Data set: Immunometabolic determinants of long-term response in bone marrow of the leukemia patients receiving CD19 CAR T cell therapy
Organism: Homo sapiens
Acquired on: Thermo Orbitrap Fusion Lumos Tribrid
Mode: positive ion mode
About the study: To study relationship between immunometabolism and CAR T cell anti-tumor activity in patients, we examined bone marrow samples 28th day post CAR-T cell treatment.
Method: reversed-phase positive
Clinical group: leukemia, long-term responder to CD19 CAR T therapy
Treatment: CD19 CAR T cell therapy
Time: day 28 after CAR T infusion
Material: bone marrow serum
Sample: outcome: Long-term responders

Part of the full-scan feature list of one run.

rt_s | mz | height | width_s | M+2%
662 | 351.142 | 8.7e5 | 8 | -
662 | 437.215 | 8.6e5 | 12 | -
662 | 481.241 | 8.6e5 | 7 | -
662 | 379.173 | 8.5e5 | 12 | -
662 | 423.236 | 8.0e5 | 13 | -
662 | 434.239 | 7.9e5 | 21 | -
662 | 311.148 | 7.6e5 | 18 | -
662 | 365.194 | 7.5e5 | 7 | -
662 | 649.401 | 7.5e5 | 3 | -
662 | 812.762 | 7.2e5 | 4 | -
662 | 102.509 | 7.2e5 | 7 | -
662 | 405.267 | 7.1e5 | 10 | -
662 | 781.555 | 7.0e5 | 22 | -
662 | 407.205 | 6.9e5 | 5 | -
662 | 506.296 | 6.9e5 | 13 | -
662 | 507.366 | 6.9e5 | 6 | -
662 | 353.194 | 6.7e5 | 3 | -
662 | 775.368 | 6.7e5 | 6 | -
662 | 516.317 | 6.6e5 | 12 | -
662 | 397.220 | 6.5e5 | 17 | -
662 | 297.131 | 6.4e5 | 8 | -
662 | 332.170 | 6.3e5 | 16 | -
662 | 309.169 | 6.3e5 | 7 | -
662 | 346.186 | 6.2e5 | 13 | -
662 | 451.194 | 6.0e5 | 6 | -
662 | 281.137 | 5.5e5 | 6 | -
662 | 780.741 | 5.4e5 | 6 | -
662 | 329.158 | 5.3e5 | 6 | -
663 | 143.959 | 2.4e6 | 61 | -
663 | 825.582 | 1.5e6 | 39 | -
663 | 477.355 | 1.4e6 | 3 | -
663 | 339.141 | 1.2e6 | 6 | -
663 | 497.272 | 1.1e6 | 5 | -
663 | 467.225 | 9.4e5 | 6 | -
663 | 441.210 | 9.0e5 | 10 | -
663 | 453.210 | 8.9e5 | 16 | -
663 | 743.512 | 8.6e5 | 7 | -
663 | 439.194 | 8.2e5 | 10 | -
663 | 325.163 | 8.0e5 | 5 | -
663 | 269.138 | 7.8e5 | 4 | -
